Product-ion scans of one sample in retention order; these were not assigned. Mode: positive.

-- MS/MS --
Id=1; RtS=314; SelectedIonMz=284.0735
Mass       Rel. Int.
163.8330   56
168.1923   61
217.0672   65
243.0467   125
244.0531   67
259.0615   102
261.0578   1000
264.9679   55
268.7227   52
284.0735   78

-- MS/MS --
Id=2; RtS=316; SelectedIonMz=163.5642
Mass       Rel. Int.
100.0242   283
110.0399   239
129.0403   1000
135.0670   248
138.0652   160
143.0294   162

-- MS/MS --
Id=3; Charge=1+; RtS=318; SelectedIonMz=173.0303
Mass       Rel. Int.
80.9930    42
97.0080    81
99.0034    312
104.0088   45
122.0194   762
132.0037   190
150.0143   1000

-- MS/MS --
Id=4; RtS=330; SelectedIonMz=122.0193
Mass       Rel. Int.
56.9652    125
60.9869    31
70.0126    48
78.9971    80
79.0180    212
80.9929    27
88.0233    76
97.0078    329
99.0035    125
104.0087   26
122.0194   1000

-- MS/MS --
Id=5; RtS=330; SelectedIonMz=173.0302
Mass       Rel. Int.
80.9929    52
97.0079    75
99.0034    306
104.0089   48
122.0195   780
132.0037   230
150.0144   1000

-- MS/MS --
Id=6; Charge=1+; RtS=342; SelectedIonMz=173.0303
Mass       Rel. Int.
97.0077    77
99.0034    280
104.0088   45
122.0194   801
126.9984   43
132.0038   201
150.0143   1000

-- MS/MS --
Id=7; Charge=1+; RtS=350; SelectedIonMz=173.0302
Mass       Rel. Int.
80.9930    42
97.0079    69
99.0034    287
104.0085   68
122.0194   794
132.0037   193
150.0144   1000

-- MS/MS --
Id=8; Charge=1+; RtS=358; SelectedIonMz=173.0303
Mass       Rel. Int.
80.9926    57
97.0077    61
99.0035    270
122.0194   710
132.0036   224
150.0144   1000

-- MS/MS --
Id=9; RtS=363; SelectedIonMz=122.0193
Mass       Rel. Int.
56.9652    158
60.9868    26
70.0127    68
78.9972    68
79.0181    247
80.9930    27
88.0232    101
97.0078    346
99.0034    122
104.0088   32
122.0194   1000

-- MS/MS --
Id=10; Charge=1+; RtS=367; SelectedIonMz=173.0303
Mass       Rel. Int.
97.0077    76
99.0034    275
104.0088   52
122.0194   800
126.9984   56
132.0038   202
150.0144   1000

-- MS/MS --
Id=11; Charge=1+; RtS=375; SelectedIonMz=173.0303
Mass       Rel. Int.
80.9930    40
97.0078    68
99.0034    298
104.0087   47
122.0194   709
132.0037   200
150.0144   1000

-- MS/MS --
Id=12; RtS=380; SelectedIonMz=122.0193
Mass       Rel. Int.
56.9652    230
60.9869    29
70.0127    105
78.9971    102
79.0180    346
80.9928    25
88.0234    110
97.0078    382
99.0034    134
104.0088   36
122.0194   1000

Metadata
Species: Camellia sinensis
MS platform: Thermo Q-Exactive Focus
Material: dark tea leaves
Factory: China Tea (Yunnan) Tea Industry Co. Ltd Menghai Factory
Time: 1 years storage
Treatment: Pu-erh tea
Project: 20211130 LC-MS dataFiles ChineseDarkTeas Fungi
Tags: Chinese dark teas, fungi
